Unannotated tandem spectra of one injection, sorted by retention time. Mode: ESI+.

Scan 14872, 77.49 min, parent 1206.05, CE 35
m/z	1187.692
I(rel)	100

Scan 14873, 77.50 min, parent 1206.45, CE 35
m/z	1187.864	1158.850	1181.050	1154.933	1058.160	1188.572	1189.654	1184.589	1146.238	1064.239	1076.729
I(rel)	100	13	12	9	8	8	7	7	6	6	6

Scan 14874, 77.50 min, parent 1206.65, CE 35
m/z	1188.018	1158.725	1182.317	1184.534	879.988	1008.272	1058.362	1095.922	1070.917
I(rel)	100	20	19	17	11	11	10	10	9

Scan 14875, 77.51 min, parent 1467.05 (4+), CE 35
m/z	1978.524	1946.511	1905.277	1926.073	1961.712	1892.371	1957.432	1993.348	1796.892	1930.379	1984.682	1969.935	1924.818	1999.368	1880.495	1971.634	1906.365	1955.218	1900.223	1888.609	1944.572	1992.299	1886.281
I(rel)	100	81	58	34	18	16	12	12	8	8	8	7	6	6	6	6	5	5	5	5	5	4	4

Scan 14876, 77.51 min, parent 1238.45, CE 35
m/z	1976.819	1955.062	1949.258	1985.144	1994.707	1900.556	1948.261	1987.196	1944.076	1957.540	1937.016	1991.073	1921.673	1983.668	1930.160	1874.830	1999.120	1923.218	1933.499	1925.393	1967.103	1989.178	1824.961	1940.787	1850.188	1982.849	1430.457	1946.307	1898.117	1954.015	1918.025	1886.733	1837.037	1981.286	1895.006	1973.849
I(rel)	100	47	32	28	14	13	11	10	7	7	7	6	6	6	6	5	5	4	4	4	4	4	4	4	4	4	3	3	3	3	3	2	2	2	2	2

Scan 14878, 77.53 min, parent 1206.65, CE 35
m/z	1188.036	1158.678	1182.332	1184.440	1053.627	1020.747	1082.425	1076.966	1002.404	1155.167	1188.792	1047.292	1076.345
I(rel)	100	27	23	17	14	12	12	11	11	10	9	8	7

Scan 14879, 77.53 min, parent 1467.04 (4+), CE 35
m/z	1949.439	1971.871	1924.421	1876.255	1963.049	1943.680	1991.600	1983.944	1919.242	1987.055
I(rel)	100	22	18	16	14	10	8	8	6	6

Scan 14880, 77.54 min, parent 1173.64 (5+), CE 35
m/z	1945.612	1919.230	1988.655	1832.008	1972.837	1963.043	1952.916	1694.389	1969.176	1981.748	1970.162	1856.120	1903.570	1874.230	1932.464	1974.553	1975.764	1965.756	1998.666	1983.829	1987.581	1996.825	1938.137	1984.649	1955.352	1940.901	1913.805	1996.086	1982.349	1954.122	1767.479	1929.690
I(rel)	100	78	31	30	30	26	25	24	20	20	17	17	16	14	13	12	11	11	9	9	8	8	7	7	7	6	6	6	5	5	4	4

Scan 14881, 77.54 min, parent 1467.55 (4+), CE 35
m/z	1944.123	1981.058	1996.884	1931.921	1842.314	1873.480	1986.135	1965.232	1995.931	1915.591	1907.990	1942.345	1933.845	1994.433	1872.081	1871.222	1952.125	1967.793	1868.419	1959.499	1971.208	1990.814	1983.487	1968.915	1938.961	1760.558	1929.836	1662.637	1954.628	1990.167	1939.926	1810.339	1988.494
I(rel)	100	94	67	44	42	37	28	27	25	22	22	22	17	15	15	14	13	12	11	9	9	9	8	8	7	6	6	6	5	5	5	5	5

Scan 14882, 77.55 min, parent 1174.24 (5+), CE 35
m/z	1968.107	1882.158	1155.765	1977.112	1914.806	1972.104	1919.726	1407.435	1307.509	1941.945	1246.815	1990.148	1931.236	1969.801	1975.008	1986.279	1927.150	1126.162	1022.616	1251.136	1149.931	1945.064	1028.179	864.828	1998.466	1805.969
I(rel)	100	90	39	37	32	25	18	17	16	14	12	11	10	9	9	9	9	8	7	7	6	5	5	5	5	4

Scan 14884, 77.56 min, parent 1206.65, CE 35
m/z	1188.115	1082.595	1158.865	1182.364	1189.000	1184.547	1178.838	1155.086	964.618	1119.099	1156.072
I(rel)	100	30	20	18	15	10	10	10	8	8	6

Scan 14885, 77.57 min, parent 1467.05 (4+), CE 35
m/z	1995.028	1979.412	1943.462	1877.399	1949.621	1933.810	1980.433	1998.770	1955.788	1981.919	1954.712	1976.531	1989.112	1994.325
I(rel)	100	70	35	30	24	21	16	14	9	8	6	5	5	4

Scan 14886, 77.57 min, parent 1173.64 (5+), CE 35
m/z	1993.409	1950.415	1925.829	1912.841	1969.037	1972.764	1951.719	1908.689	1994.347	1944.702	1989.826	1955.189	1960.233	1943.230	1975.144	1914.573	1923.363	1982.221	1845.981	1889.002	1976.379	1991.564	1979.651	1965.890	1910.481	1821.139	1963.951	1961.843	1911.755	1658.553	1987.990	1881.618	1987.307
I(rel)	100	51	35	32	24	21	21	18	14	14	14	12	12	12	10	10	10	9	7	7	7	7	6	6	6	6	5	5	5	5	5	4	4

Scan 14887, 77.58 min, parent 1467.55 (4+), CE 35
m/z	1967.242	1974.409	1907.524	1958.417	1957.250	1897.648	1993.114	1978.461	1914.829	1990.375	1971.795	1972.440	1996.575	1992.133	1983.742	1976.339	1912.214	1959.867	1982.586	1998.001	1989.492	1961.843	1985.891	1857.905	1987.860
I(rel)	100	62	61	42	30	20	18	14	12	12	11	9	8	7	7	7	7	6	6	5	5	4	4	4	4

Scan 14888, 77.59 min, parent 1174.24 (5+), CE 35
m/z	1995.561	1979.852	1155.616	1407.471	1977.535	1992.072	1862.111	1307.863	1961.890	1948.408
I(rel)	100	38	19	14	13	7	7	5	5	4

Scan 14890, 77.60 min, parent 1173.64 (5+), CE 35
m/z	1998.000	1827.922	1989.847	1967.386	1987.872	1963.940	1155.385	1993.475	1913.896	1947.585	1973.863	1917.294	1932.352	1279.213	1991.504	1986.639	1925.378	1897.838	1307.441	1939.139	1999.976
I(rel)	100	40	21	20	11	9	8	8	8	7	7	7	6	5	5	5	5	4	4	4	4

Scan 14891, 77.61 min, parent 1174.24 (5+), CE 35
m/z	1991.915	1155.616	1407.601	1962.993	1884.142	1924.976	1904.005	1126.320	1997.398	1985.046	1307.767	1150.032	1251.106	1964.230	1279.478	1970.324	1987.561	1122.686	1864.550	1468.319	1354.129	1028.435	1944.528	1846.990	1022.369	1156.656	1403.181	1960.347	1474.050	1127.998	1976.557	960.366	1982.747	1972.000	1981.145	1346.846
I(rel)	100	84	71	65	53	52	46	31	24	24	24	22	21	19	18	17	15	14	11	8	8	7	7	6	6	6	6	6	6	6	5	5	5	5	5	5

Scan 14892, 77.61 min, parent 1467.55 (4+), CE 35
m/z	1976.930	1984.134	1929.109	1975.912	1997.382	1989.405	1799.930	1977.688	1932.617	1850.062	1974.706	1972.266	1990.853	1689.682
I(rel)	100	87	49	12	12	8	8	6	5	5	5	5	5	5

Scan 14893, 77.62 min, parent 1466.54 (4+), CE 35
m/z	1991.883	1999.178	1994.319	1997.490	1987.661	1981.923	1990.153	1951.129	1941.975	1879.144	1934.476	1950.250	1931.602	1975.437	1948.507	1978.855	1907.148	1970.451	1938.759	1954.209	1893.513	1886.914	1968.990	1980.691	1973.531	1992.854	1878.159	1846.905	1962.106	1916.898	1986.875	1882.922	1877.167	1925.915
I(rel)	100	63	63	39	37	35	28	27	27	26	24	24	21	20	17	14	13	11	9	9	9	9	8	8	7	7	7	5	5	5	5	4	4	4

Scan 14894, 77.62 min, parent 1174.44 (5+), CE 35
m/z	1155.687	1407.713	1985.087	1965.121	1126.248	1963.679	1279.582	1994.991	1997.170	1307.955	1999.501	1987.636	1931.002	1251.371	1990.718	1152.138	1150.184	1984.352	1022.686	1902.599	1852.267	1028.590	1403.458	1878.656	1976.515	1906.393	1010.646	1408.578	1958.932	1354.618	1789.634	1383.376	1983.238	1931.800	1122.805	1968.654
I(rel)	100	68	51	34	24	19	19	18	17	16	16	15	15	14	13	12	12	12	12	10	10	9	9	8	8	7	7	7	6	6	6	6	6	6	6	6

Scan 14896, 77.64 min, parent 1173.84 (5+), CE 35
m/z	1989.618	1996.277	1960.088	1928.349	1953.847	1935.118	1990.970	1970.014	1994.096	1898.601	1943.712	1897.463	1942.521	1903.253	1842.692	1908.975	1155.449	1126.016	1927.574	1921.674	1931.569	1398.085	775.603
I(rel)	100	89	79	50	49	30	21	19	15	12	11	10	9	9	8	8	7	7	6	6	5	5	4

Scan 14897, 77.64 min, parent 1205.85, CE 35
m/z	1018.371
I(rel)	100

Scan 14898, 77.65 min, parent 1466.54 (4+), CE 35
m/z	1918.524	1994.504	1968.704	1894.209	1934.919	1912.841	1937.914	1973.513	1967.543	1997.512	1904.262	1961.107	1714.091	1982.868	1995.941	1942.111	1964.296	1977.143	1945.223	1988.428	1980.899	1999.839	1946.834	1982.019	1986.245	1972.878
I(rel)	100	74	48	45	27	21	15	14	12	11	9	9	9	8	6	6	6	6	5	5	5	5	5	4	4	4

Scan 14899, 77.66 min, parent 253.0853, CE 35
m/z	151.045	235.029	217.174	197.072	206.968	238.087	167.090	211.255	191.941	193.195	205.180	231.861	117.066	225.232	188.934
I(rel)	100	47	29	17	12	10	10	7	7	7	7	5	4	4	4

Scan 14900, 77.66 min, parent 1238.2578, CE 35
m/z	1059.595	978.123	1216.629	1220.493	495.372
I(rel)	100	73	46	40	34

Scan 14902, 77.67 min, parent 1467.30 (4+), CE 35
m/z	1998.079	1896.831	1972.603	1935.550	1947.341	1884.468	1991.698	1952.920	1976.596	1962.620	1901.051	1950.578	1988.577	1985.177	1996.194	1958.400	1869.805	1990.685	1929.987
I(rel)	100	59	54	44	20	17	13	12	11	10	9	8	8	8	7	6	6	6	5

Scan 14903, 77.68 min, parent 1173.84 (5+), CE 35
m/z	1983.632	1901.559	1155.399	1957.258	1984.378	1126.238	1950.282	1922.493	1982.745	1407.275	1991.043	1307.378
I(rel)	100	23	22	21	17	12	10	10	9	7	5	5

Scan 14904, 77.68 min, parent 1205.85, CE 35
m/z	761.426
I(rel)	100

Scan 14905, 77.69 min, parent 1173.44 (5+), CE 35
m/z	1986.983	1903.838	1962.710	1931.526	1934.413	1916.170	1957.710	1973.579	1978.434	1998.521	1925.070	1994.951	1910.261	1948.962	1980.784	1951.440	1928.353	1999.527	1971.999	1958.341	1982.322	1878.782	1842.654	1996.175	1892.330	1937.491
I(rel)	100	50	49	48	31	28	24	22	18	15	15	14	13	11	10	8	8	8	7	7	6	6	6	5	4	4

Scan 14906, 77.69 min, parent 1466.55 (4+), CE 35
m/z	1973.873	1979.316	1921.025	1932.897	1975.864	1994.068	1971.036	1996.937	1984.864	1982.973	1947.795	1964.730	1918.699	1962.657	1968.682	1952.558	1853.495
I(rel)	100	39	20	18	17	17	14	14	12	12	11	9	8	8	6	6	5

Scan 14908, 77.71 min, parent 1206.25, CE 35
m/z	1187.807	1070.678	1172.141	1076.158	1184.777	1137.322
I(rel)	100	38	30	26	25	23

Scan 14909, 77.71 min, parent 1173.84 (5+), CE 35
m/z	1992.599	1971.281	1924.654	1994.983	1916.892	1980.184	1998.753	1962.082	1989.722	1964.408	1407.427	1307.325	1981.807	1126.082	1915.500	1155.473	1879.428	1894.910	1871.026	1996.715	1960.193	1938.922	1987.706
I(rel)	100	43	37	23	18	18	17	17	16	15	12	10	10	9	7	7	7	6	6	5	5	4	4

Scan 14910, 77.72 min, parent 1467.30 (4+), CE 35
m/z	1988.649	1990.197	1981.174	1993.769	1991.182	1997.747	1867.457	1880.241	1818.520	1976.460	1906.437	1920.747	1982.084	1900.330	1963.083	1931.457	1733.474	1855.527	1986.613	1998.695	1989.288	1979.726	1927.066	1938.404	1966.346	1970.880	1936.117	1954.478	1956.816	1973.426	1879.326	1877.523	1972.500	1960.947	1940.741
I(rel)	100	80	74	44	40	29	29	29	22	21	20	19	18	16	15	15	13	12	10	10	10	10	10	8	8	7	7	6	6	6	5	5	4	4	4

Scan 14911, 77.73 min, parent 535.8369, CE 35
m/z	517.211	295.338	515.338	495.201	429.419	309.312	518.310	189.105	486.364	373.191	355.399	507.553	324.283
I(rel)	100	59	46	44	44	29	28	27	22	21	18	13	11

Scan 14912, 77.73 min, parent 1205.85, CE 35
m/z	1164.989	1130.313	957.043	979.955	1178.711
I(rel)	100	58	32	32	23

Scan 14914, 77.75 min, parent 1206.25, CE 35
m/z	1158.538	910.542	1033.581	1154.733	1008.279	952.533	1188.351
I(rel)	100	63	45	39	34	34	33

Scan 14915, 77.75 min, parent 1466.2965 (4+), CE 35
m/z	1976.519	1913.698	1985.517	1928.615	1984.276	1953.827	1995.293	1934.100	1981.323	1991.566	1979.857	1974.177	1996.928	1974.945	1945.507	1935.544	1966.882	1978.540	1760.633	1997.639	1959.410	1998.677	1850.404
I(rel)	100	76	57	49	47	33	32	19	18	17	16	11	9	8	7	7	7	7	5	4	4	4	4

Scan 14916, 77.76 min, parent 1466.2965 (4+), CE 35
m/z	1977.526	1966.156	1948.267	1991.726	1960.827	1988.943	1896.203	1960.015	1980.519	1782.989	1906.291	1996.738	1704.164	1982.609	1992.908	1927.801	1809.133	1904.203	1915.351	1986.106	1994.499
I(rel)	100	80	35	29	22	19	16	13	11	8	7	7	6	6	6	6	5	5	5	5	5

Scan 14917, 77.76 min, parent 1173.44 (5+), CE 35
m/z	1953.802	1969.514	1960.665	1972.061	1995.112	1989.768	1797.884	1982.332	1966.693	1945.369	1986.905	1998.980	1950.187	1866.823	1992.645	1968.663	1962.616	1809.152	1957.589	1932.598	1970.292	1952.152	1883.137
I(rel)	100	98	26	26	25	23	21	18	17	17	13	13	11	10	8	7	7	5	5	5	5	4	4

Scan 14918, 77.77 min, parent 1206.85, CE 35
m/z	1188.139	1158.823	1184.654	1082.537	1054.019	1182.462	1088.560	1113.094	1153.218	1076.502	1180.984	1116.022
I(rel)	100	40	17	9	9	9	7	7	6	5	4	4

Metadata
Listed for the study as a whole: food metagenome, blank sample
Mass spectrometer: LTQ-FT (Thermo Fisher Scientific)
This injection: organism: food metagenome; food: Honey
Data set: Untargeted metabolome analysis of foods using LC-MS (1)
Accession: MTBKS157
